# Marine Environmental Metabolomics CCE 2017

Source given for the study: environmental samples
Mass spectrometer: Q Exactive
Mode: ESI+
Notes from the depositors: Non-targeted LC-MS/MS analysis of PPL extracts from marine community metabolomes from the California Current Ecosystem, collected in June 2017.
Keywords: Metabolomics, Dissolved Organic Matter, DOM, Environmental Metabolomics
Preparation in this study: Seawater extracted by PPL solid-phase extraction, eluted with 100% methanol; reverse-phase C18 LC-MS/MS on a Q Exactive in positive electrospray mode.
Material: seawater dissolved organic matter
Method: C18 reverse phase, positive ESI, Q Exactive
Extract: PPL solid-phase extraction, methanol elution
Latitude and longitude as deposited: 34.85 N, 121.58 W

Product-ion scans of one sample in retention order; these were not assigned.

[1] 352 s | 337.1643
#mz	int
119.0857	310
145.1012	330
157.1014	387
159.1175	333
171.0804	290
171.1172	570
173.0966	476
175.1115	334
185.0968	304
185.1331	376
187.1112	324
189.0909	401
203.1066	410
213.0920	374
213.1275	476
217.0863	413
217.1221	421
227.1429	315
231.1020	605
231.1374	462
241.1231	397
245.1178	383
245.1540	440
255.1381	425
259.0964	419
259.1330	418
273.1127	301
273.1485	898
277.1434	353
291.1226	445
291.1590	531
301.1429	692
305.1489	314
319.1176	364
319.1543	999
337.1653	962

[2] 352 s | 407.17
#mz	int
119.0858	110
159.0805	113
173.0964	110
177.0916	140
183.1169	134
185.0964	138
197.1327	114
209.1324	116
227.1070	132
241.1222	198
255.1016	125
255.1392	163
265.1226	152
269.1174	137
269.1535	136
279.1374	114
283.1326	225
297.1111	133
297.1477	169
301.1428	162
311.1273	138
315.1233	147
315.1593	125
325.1433	198
325.1804	135
329.1391	238
343.1544	309
343.1916	108
347.1515	147
357.1373	111
361.1647	189
371.1480	221
375.1468	198
389.1582	392
389.1994	109
407.1702	999

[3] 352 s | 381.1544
#mz	int
109.0650	109
119.0857	114
157.1012	141
171.1169	148
173.0967	126
187.1121	181
197.0965	107
199.1116	110
201.0918	108
203.1069	130
215.1072	173
217.1224	136
229.1222	207
239.1076	111
243.1019	179
243.1384	156
257.1178	234
257.1529	118
271.1324	196
275.1273	153
285.1124	154
289.1082	118
289.1441	136
299.1274	139
299.1638	133
303.1225	262
317.1380	239
317.1750	157
321.1333	142
335.1495	183
345.1370	163
345.1694	196
349.1336	167
363.1416	317
363.1834	142
381.1533	999

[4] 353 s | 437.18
#mz	int
109.0648	298
119.0855	295
169.1013	228
183.1172	237
185.0962	273
187.1118	255
189.0905	228
211.1115	301
225.1283	232
227.1067	260
229.1229	284
239.1069	263
241.1218	274
243.1383	297
253.1222	295
271.1338	307
281.1170	325
281.1528	273
285.1119	258
295.1316	300
299.1272	453
313.1434	487
323.1255	232
327.1225	301
327.1593	313
331.1540	303
341.1397	424
355.1552	396
359.1516	424
373.1660	461
391.1381	298
391.1784	228
401.1581	582
405.1592	324
419.1745	615
437.1858	999

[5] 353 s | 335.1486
#mz	int
119.0858	136
143.0856	159
145.1014	141
157.1015	224
159.1170	157
161.0960	133
171.1171	248
173.0960	223
173.1331	153
183.1168	228
185.0963	140
185.1325	142
187.1118	253
197.1325	158
201.0910	202
201.1271	242
211.1115	179
215.1070	228
215.1422	165
225.1276	170
227.1435	139
229.1220	355
243.1026	160
243.1380	357
245.1545	174
257.1166	219
271.1330	377
271.1689	169
275.1300	212
289.1434	380
299.1276	271
299.1630	186
303.1247	158
317.1389	495
317.1751	201
335.1493	999

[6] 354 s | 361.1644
#mz	int
105.0701	101
107.0854	99
119.0857	118
133.1012	102
145.1011	102
149.0963	98
157.1019	117
159.0810	105
171.1170	104
175.0753	101
183.1170	95
187.1111	99
197.1327	97
209.0970	110
209.1330	162
211.1121	110
213.1274	120
227.1069	157
227.1434	125
237.1283	100
241.1231	154
255.1026	101
255.1397	181
269.1537	199
283.1320	136
297.1127	102
297.1481	316
299.1636	104
301.1092	100
301.1445	154
315.1228	95
315.1588	341
325.1430	139
343.1187	95
343.1555	459
361.1658	999

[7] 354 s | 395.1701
#mz	int
119.0859	254
161.0965	233
173.0963	258
183.1166	242
185.0960	259
187.1106	237
199.1117	230
201.0905	239
211.1127	314
213.1272	309
215.1057	328
225.1275	280
229.1228	344
231.1016	312
239.1077	275
243.1017	246
243.1376	375
257.1176	418
257.1523	272
271.0963	268
271.1327	440
285.1125	244
285.1481	446
289.1435	311
299.1274	539
303.1277	254
303.1574	264
313.1429	445
317.1387	555
331.1541	661
345.1326	271
349.1650	346
359.1492	367
363.1494	408
377.1611	656
395.1707	999

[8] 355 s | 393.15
#mz	int
145.1014	127
157.1014	171
171.1170	127
173.0967	134
183.1173	143
185.0962	144
187.1120	134
197.0968	129
199.1116	176
225.1279	123
227.1075	220
229.1216	135
231.1019	118
241.1221	187
255.1027	170
255.1364	173
269.1174	197
283.1327	151
287.1274	184
297.1123	177
301.1436	202
311.1268	132
311.1638	170
315.1223	221
315.1591	149
329.1386	218
329.1754	182
333.1341	122
347.1476	229
347.1852	117
357.1322	142
357.1687	129
361.1324	156
375.1410	292
375.1867	185
393.1544	999

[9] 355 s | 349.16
#mz	int
81.0700	309
143.0858	339
145.1013	337
157.1012	475
159.1169	363
161.0963	307
171.1170	304
173.0963	357
173.1325	376
187.1112	386
197.1331	424
201.0908	487
201.1278	393
211.1116	427
213.1279	299
215.1072	360
225.1288	365
229.0860	356
229.1222	470
239.1435	357
243.1010	339
243.1385	582
257.1172	429
257.1541	554
267.1376	403
271.1335	560
275.1271	358
285.1485	878
289.1074	379
289.1444	367
303.1226	369
303.1584	868
313.1433	640
317.1050	289
331.1175	400
331.1541	999

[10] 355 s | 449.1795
#mz	int
83.0494	501
93.0699	580
105.0698	544
119.0856	579
123.0804	491
133.1012	516
135.0803	568
151.0755	304
157.1019	501
173.0965	608
187.1122	481
195.1173	545
197.0961	303
201.0915	488
215.1072	502
227.1063	496
237.1273	453
239.1067	529
241.0860	436
269.1175	561
281.1165	468
281.1496	370
293.1504	426
297.1492	509
311.1285	678
325.1432	778
339.1609	450
343.1555	438
367.1550	561
371.1508	561
385.1624	999
389.1639	591
403.1798	503
413.1608	674
431.1694	785
447.3453	516

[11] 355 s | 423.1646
#mz	int
93.0698	136
95.0491	142
109.0648	148
119.0856	143
215.1071	140
225.0914	175
225.1269	188
229.1225	143
239.1066	193
241.1223	157
243.1019	160
253.1221	142
255.1385	152
257.1178	183
267.1023	143
267.1368	204
271.1328	191
285.1122	278
299.1270	206
299.1634	151
313.1069	136
313.1428	193
317.1382	211
327.1227	205
327.1595	174
341.1371	200
345.1345	281
359.1502	219
359.1857	161
363.1420	171
373.1302	176
377.1591	223
387.1836	225
391.1386	185
405.1501	284
423.1688	999

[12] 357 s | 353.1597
#mz	int
107.0857	356
133.1015	368
145.1015	366
159.1171	445
161.0961	363
163.0762	334
171.1169	430
173.0961	542
187.1120	541
189.0909	332
191.1060	357
201.0912	448
201.1274	438
203.1060	372
205.1221	340
215.1072	581
219.1015	437
229.0848	337
229.1219	596
233.1172	476
243.1018	400
243.1383	494
247.1329	570
257.1173	627
261.1118	337
271.1328	548
275.0918	348
275.1276	711
289.1434	856
293.1396	340
307.1531	450
317.1384	710
317.1747	361
321.1382	359
335.1493	999
353.1597	978

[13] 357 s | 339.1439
#mz	int
119.0856	272
133.1011	289
145.1011	289
157.1013	242
159.0802	318
159.1171	235
161.0962	238
173.0962	504
175.1115	268
177.0916	264
187.1119	334
191.1060	308
201.0909	436
205.1226	294
215.1065	554
217.1216	280
219.1012	390
229.1224	262
233.1166	601
243.1013	310
247.0947	300
247.1316	262
257.1179	246
261.1120	844
275.1280	516
275.1636	328
279.1215	420
289.1065	321
293.1385	425
303.1219	354
303.1582	300
307.1181	301
321.1343	423
321.1690	405
325.1279	275
339.1429	999

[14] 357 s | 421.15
#mz	int
105.0697	89
121.1016	92
157.1015	101
173.0963	88
197.0962	94
213.1280	93
225.1283	104
227.1071	90
241.1218	112
253.1221	88
255.1018	112
255.1383	106
265.1226	86
269.1181	133
269.1542	90
279.1369	100
283.1329	140
297.1122	101
297.1478	163
301.1435	91
311.1638	99
315.1226	109
315.1592	114
325.1428	152
329.1395	161
339.1591	165
343.1557	170
357.1708	172
371.1508	93
375.1830	153
385.1644	119
389.1223	92
389.1670	162
403.1358	103
403.1786	284
421.1473	999

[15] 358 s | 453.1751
#mz	int
109.0647	153
133.0648	139
183.1170	136
187.1119	135
189.0915	145
215.1070	158
217.0861	144
241.1218	164
253.1218	159
255.1373	136
273.1126	156
283.0962	139
283.1323	202
285.1127	161
287.1277	193
297.1110	159
297.1477	147
301.1436	168
311.1259	150
315.1222	194
325.1076	148
329.1382	193
339.1234	182
343.1181	134
343.1548	189
357.1317	144
357.1702	166
371.1500	147
375.1452	248
385.1288	154
389.1599	218
417.1544	170
421.1564	187
435.1667	198
447.3502	162
453.1802	999

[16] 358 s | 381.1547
#mz	int
157.1013	242
171.1169	250
173.0963	309
183.1170	243
185.0966	223
187.1112	294
199.1123	223
201.0910	270
211.1127	258
213.1269	228
215.1073	374
229.1227	416
243.1010	375
243.1376	251
257.1167	387
257.1529	223
259.1331	238
261.1124	357
271.1326	381
275.1277	312
285.1119	346
285.1485	230
289.1436	394
299.1271	269
299.1640	319
303.1228	493
303.1588	241
317.1385	409
317.1748	295
321.1342	300
335.1487	328
345.1369	279
345.1699	340
363.1407	468
363.1836	264
381.1527	999

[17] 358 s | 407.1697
#mz	int
107.0852	448
157.1007	434
171.1166	483
173.0956	434
189.0903	443
197.0961	498
201.0913	564
211.1119	508
215.1058	467
225.1265	432
227.1071	520
229.0854	438
239.1056	442
243.1008	464
243.1371	473
257.1163	560
257.1530	441
271.0980	471
271.1316	642
285.1107	609
285.1426	617
299.1257	559
299.1613	440
313.1042	465
313.1412	685
317.1375	459
327.1577	741
331.1153	554
331.1534	673
345.1326	468
345.1718	593
363.1416	548
373.1638	691
377.1198	561
391.1271	498
391.1788	999

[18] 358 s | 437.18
#mz	int
109.0649	407
133.1010	376
157.1014	387
159.0809	440
171.1169	434
187.1114	454
196.1333	999
197.1351	817
199.1119	360
213.1278	356
215.1067	353
225.1281	368
227.1067	581
237.1277	392
239.1069	434
253.1235	625
257.1176	356
267.1385	360
281.1170	407
285.1120	522
295.1333	355
299.1276	610
313.1064	407
313.1431	798
323.1273	446
327.1218	451
327.1602	640
341.1392	695
355.1529	587
359.1498	669
373.1650	648
377.1630	364
387.1461	387
401.1569	617
405.1619	610
419.1711	828

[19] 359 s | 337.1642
#mz	int
131.0856	287
133.1014	320
143.0853	279
145.1012	411
157.1013	291
159.1167	379
161.0964	282
171.1170	507
173.0962	424
175.1120	317
185.0965	349
185.1327	332
187.1116	326
189.0911	355
199.1113	355
203.1065	466
213.0918	342
213.1274	485
217.0861	367
217.1217	457
231.1019	488
231.1379	589
241.1223	295
245.1170	424
245.1534	479
255.1384	313
259.0952	347
259.1338	523
273.1485	746
277.1084	316
291.1233	394
291.1595	439
301.1427	762
319.1177	331
319.1543	900
337.1667	999

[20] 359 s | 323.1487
#mz	int
119.0856	254
123.0808	268
145.1017	310
157.1014	370
159.1172	244
161.0964	293
171.1170	354
173.0964	294
173.1322	389
175.0757	228
175.1116	281
185.0961	233
185.1329	290
187.1121	227
189.0910	342
189.1273	222
199.1122	375
201.1279	238
203.1061	431
217.0865	257
217.1221	577
227.1064	257
231.1028	364
231.1375	448
241.1230	294
245.1167	516
259.1324	631
259.1698	302
263.1286	218
277.1434	410
287.1276	436
287.1637	282
291.1242	241
305.1380	785
305.1743	365
323.1494	999

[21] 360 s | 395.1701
#mz	int
147.0803	303
157.1010	356
159.1169	283
171.1166	357
187.1115	423
189.0914	299
199.1121	321
203.1065	309
211.1122	407
213.1275	288
215.1066	314
225.1278	280
229.1227	420
231.1012	268
239.1063	266
243.1380	290
253.1230	380
257.1166	351
271.1328	615
285.1130	337
285.1482	463
289.1435	406
299.1275	624
303.1227	336
303.1587	319
313.1430	437
317.1386	573
331.1174	281
331.1541	709
335.1504	407
345.1336	357
349.1660	408
359.1489	658
363.1486	372
377.1606	847
395.1713	999

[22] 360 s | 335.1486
#mz	int
119.0856	153
133.1014	155
145.1017	207
147.0807	161
157.1016	219
159.0807	164
159.1171	184
161.0961	186
169.1015	188
171.1167	226
173.0967	216
183.1171	161
185.1331	215
187.1118	290
197.1329	154
201.1274	157
211.1123	232
213.1276	152
215.1073	246
225.1269	260
229.0860	162
229.1219	308
243.1019	157
243.1382	356
253.1223	162
257.1162	236
271.1328	385
271.1685	252
275.1278	251
289.1434	492
299.1273	281
299.1639	162
303.1281	218
317.1387	527
317.1741	272
335.1492	999

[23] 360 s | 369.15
#mz	int
109.0650	430
121.0648	430
133.1011	516
145.1016	455
157.1012	458
159.1168	549
161.0964	501
171.1171	612
173.0961	441
185.0964	476
187.1120	506
189.0910	588
199.1124	556
203.1068	734
213.0920	490
217.0864	460
217.1231	627
227.1073	527
229.1224	496
231.1017	824
231.1375	497
245.1173	999
249.1101	512
259.1340	634
263.1289	545
273.1121	981
277.1082	632
277.1391	520
287.1633	485
291.1230	960
305.1382	994
319.1182	661
323.1492	591
333.1331	797
351.1413	861
369.1532	622

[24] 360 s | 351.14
#mz	int
143.0858	169
145.1011	196
157.1012	270
159.1172	241
171.1163	225
173.0965	170
185.0962	227
185.1326	204
187.1119	178
189.0906	211
199.1123	220
203.1071	215
213.0913	176
213.1279	184
217.1217	228
227.1066	256
229.1219	178
231.1014	310
231.1372	175
241.1228	202
245.1171	354
259.0944	172
259.1326	269
273.1124	266
273.1453	203
287.1276	355
287.1638	349
291.1235	239
305.1381	305
305.1744	247
315.1219	194
315.1592	286
319.1195	170
333.1330	400
333.1697	330
351.1429	999

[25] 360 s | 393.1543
#mz	int
135.0806	94
183.1175	102
185.0964	100
187.1110	108
189.0909	94
209.0964	95
211.1119	96
213.0911	102
213.1280	114
215.1069	125
225.1283	113
227.1072	152
241.1222	151
255.1026	128
255.1383	131
269.1170	200
269.1527	114
283.1327	120
287.1280	178
297.1118	111
297.1474	103
301.1429	132
311.1631	146
315.1218	183
315.1589	142
329.1427	181
329.1682	164
333.1355	108
343.1189	100
347.1498	162
357.1316	137
357.1712	133
361.1301	138
375.1389	213
375.1847	195
393.1532	999

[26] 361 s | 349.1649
#mz	int
145.1018	228
157.1016	305
159.1168	248
161.0961	191
169.1014	199
171.1169	303
173.0964	224
183.1171	188
185.0962	188
185.1326	214
187.1118	204
197.0961	187
197.1325	213
199.1120	234
201.0913	260
201.1278	204
211.1123	237
215.1061	292
225.1281	201
227.1065	203
229.1228	312
243.1015	222
243.1378	418
257.1175	196
257.1538	395
267.1373	213
271.1331	275
285.1484	549
289.1082	200
289.1445	246
303.1589	548
313.1429	376
331.1175	244
331.1544	714
331.1915	202
349.1655	999

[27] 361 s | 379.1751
#mz	int
157.1010	261
159.1168	260
171.1166	294
185.0960	230
199.1118	280
211.1121	211
213.0911	215
213.1280	289
215.1075	294
227.1068	325
227.1424	250
231.1019	226
241.1226	394
243.1377	222
255.1008	220
255.1384	389
269.1174	246
269.1535	336
273.1135	333
273.1441	320
283.1329	266
287.1282	240
287.1643	244
297.1477	366
301.1068	231
301.1431	481
315.1229	309
315.1592	540
319.1546	213
333.1372	287
333.1680	370
343.1547	556
347.1111	240
361.1272	298
361.1658	713
379.1782	999

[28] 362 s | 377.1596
#mz	int
107.0856	100
119.0856	93
145.1013	97
157.1017	130
183.1168	140
197.0965	101
197.1329	131
199.1115	97
211.1122	156
211.1484	92
213.1275	110
215.1069	116
225.1280	120
227.1432	108
229.1221	129
239.1062	124
253.1220	149
255.1381	96
257.1185	126
267.1391	144
269.1537	109
271.1330	214
281.1169	99
285.1486	185
295.1329	114
299.1277	222
313.1429	217
313.1795	112
317.1402	129
331.1539	223
341.1386	174
341.1739	152
345.1382	143
359.1494	309
359.1871	159
377.1596	999

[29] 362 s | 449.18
#mz	int
83.0493	793
107.0853	777
119.0857	743
135.0806	564
159.0803	374
159.1173	630
161.0966	369
163.0753	709
173.0963	595
195.1170	841
199.1123	619
211.1123	374
213.0915	368
223.1123	548
225.1280	671
237.1277	697
241.1234	609
251.1060	626
255.1018	602
255.1382	386
269.1161	665
293.1537	654
297.1486	592
307.1341	580
311.1277	774
325.1432	813
329.1359	602
339.1594	543
353.1382	713
371.1485	619
385.1666	801
413.1571	870
417.1144	560
417.1603	803
431.1706	999
447.3483	553

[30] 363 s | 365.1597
#mz	int
119.0857	216
133.1015	174
145.1016	216
157.1013	237
159.1166	194
171.1171	342
173.0957	203
185.0956	190
199.1117	250
213.0912	223
213.1272	209
215.1062	193
217.0866	182
217.1225	165
227.1070	273
231.0999	166
231.1372	168
241.1228	294
243.1381	200
245.1173	260
255.1375	252
257.1534	170
259.1329	314
269.1172	258
273.1485	192
283.1329	235
287.1275	469
301.1425	529
301.1790	179
305.1384	250
319.1543	374
329.1377	347
329.1748	209
347.1497	528
347.1865	170
365.1608	999

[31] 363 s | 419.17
#mz	int
109.0648	72
135.0801	76
147.0806	46
157.1016	104
161.0963	78
173.0963	78
183.1174	66
187.1118	47
189.0911	77
195.1170	85
197.0957	84
209.1329	86
225.1277	69
227.1072	100
239.1068	80
253.1223	99
267.1373	144
281.1162	98
281.1532	77
295.1328	75
299.1296	79
309.1485	101
311.1617	46
313.1427	80
323.1285	87
327.1215	69
327.1588	104
341.1393	89
355.1539	123
355.1903	66
359.1501	100
373.1660	130
383.1469	72
387.1475	110
401.1558	162
419.1700	999

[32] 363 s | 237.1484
#mz	int
81.0700	21
83.0492	26
91.0541	21
93.0699	39
95.0491	25
99.0442	36
105.0698	26
107.0855	34
109.0648	51
117.0695	21
119.0857	43
121.0650	57
121.1012	36
131.0857	56
133.1010	37
135.0804	74
135.1168	29
137.0598	59
139.0752	34
144.0930	21
145.1011	21
149.0963	45
151.0751	29
159.1169	285
161.0959	32
163.0755	108
163.1115	30
173.1329	37
177.0911	52
177.1274	99
181.0859	174
191.1068	29
191.1430	24
201.1273	24
219.1380	105
237.1485	999

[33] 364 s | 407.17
#mz	int
83.0493	126
107.0855	159
133.1012	138
157.1012	126
171.1165	162
183.1169	125
197.0963	126
199.1118	145
213.0913	125
223.1120	168
227.1074	173
229.1227	135
237.1284	158
241.1221	199
255.1017	154
255.1381	173
259.1330	151
269.1171	206
283.1328	237
287.1288	143
297.1487	239
301.1427	221
311.1269	229
315.1588	166
325.1427	173
329.1388	255
343.1543	300
347.1516	176
357.1328	137
361.1661	208
371.1493	233
371.1877	130
375.1470	151
389.1599	363
389.2003	129
407.1699	999

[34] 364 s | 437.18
#mz	int
147.0806	445
157.1012	492
171.1172	526
177.0914	442
199.1116	571
211.1113	552
215.1065	548
223.1117	469
227.1070	559
239.1066	572
239.1429	461
253.1225	497
255.1380	493
257.1177	496
271.0974	468
281.1167	582
285.1478	690
295.1328	601
299.1273	625
313.1429	856
323.1272	507
327.1224	477
327.1595	504
331.1535	573
341.1383	927
355.1539	708
355.1920	444
359.1505	862
369.1331	514
373.1649	636
377.1609	570
387.1434	654
391.1770	578
401.1580	650
405.1662	747
419.1721	999

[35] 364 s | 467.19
#mz	int
95.0494	403
105.0700	399
109.0646	679
121.0645	657
123.0805	693
135.0807	685
149.0962	410
157.1015	412
159.0799	662
163.0754	408
169.1008	646
227.1073	810
255.1016	656
257.1174	673
265.1217	399
269.1185	698
283.1335	825
293.1168	407
297.1117	831
301.1434	658
311.1274	685
325.1096	434
325.1441	999
329.1392	755
343.1190	681
343.1539	643
357.1333	853
357.1710	753
371.1490	912
385.1651	630
389.1635	581
399.1451	694
403.1756	835
431.1689	831
435.1732	617
449.1814	957

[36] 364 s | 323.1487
#mz	int
119.0859	269
131.0857	220
133.1009	247
145.1013	280
147.0805	238
157.1015	319
159.0809	362
159.1172	354
161.0965	246
171.1172	410
173.0971	259
173.1325	370
175.1119	362
185.0966	236
185.1329	250
189.0912	360
189.1279	285
199.1120	357
203.1064	360
213.1281	248
217.1229	524
227.1075	368
231.1022	388
231.1383	460
241.1229	236
245.1170	431
259.1328	620
263.1281	341
273.1118	243
277.1436	527
287.1280	334
287.1641	237
291.1255	241
305.1380	684
305.1747	347
323.1501	999

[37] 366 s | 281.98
#mz	int
222.1130	30
222.1494	25
239.9656	999
250.1074	21
265.1425	22
267.9603	315

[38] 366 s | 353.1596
#mz	int
107.0855	372
119.0854	341
145.1009	399
157.1017	359
159.1173	470
161.0962	346
171.1173	373
173.0960	512
187.1120	537
189.0912	561
201.0902	443
201.1270	492
205.1224	386
215.1067	633
217.1214	349
219.1010	359
229.1223	714
231.1389	368
233.1167	496
243.1381	412
247.1333	559
257.1172	651
257.1535	376
261.1121	371
261.1481	431
271.1329	447
275.1275	767
289.1430	784
293.1385	434
303.1224	402
307.1540	784
317.1383	681
317.1751	364
321.1397	373
335.1490	999
353.1596	999

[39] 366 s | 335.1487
#mz	int
145.1011	161
157.1014	223
159.0807	131
159.1175	176
169.1012	133
171.1179	159
173.0960	192
173.1317	159
175.1115	134
183.1165	199
185.1325	183
187.1113	212
197.1328	152
199.1119	164
201.0910	170
201.1264	225
211.1116	211
215.1064	214
215.1434	135
225.1279	135
229.1216	337
243.1380	321
253.1222	131
257.1168	275
257.1531	148
271.1327	319
271.1640	191
275.1291	234
289.1432	467
289.1797	184
299.1273	174
299.1634	190
303.1255	150
317.1385	496
317.1746	270
335.1488	999

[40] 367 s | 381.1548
#mz	int
159.0807	237
159.1171	231
171.1171	242
173.0960	284
177.0916	229
187.1118	225
201.0912	223
215.1073	359
229.1224	308
243.1026	331
243.1383	220
257.1172	403
257.1527	223
261.1121	254
271.0978	235
271.1331	276
275.1276	328
285.1134	263
285.1477	227
289.1072	235
289.1437	334
299.1276	236
299.1645	271
303.1229	405
303.1595	219
317.1384	496
317.1750	227
321.1348	270
331.1172	245
335.1488	290
345.1371	247
345.1671	267
349.1306	304
363.1405	430
363.1851	319
381.1533	999
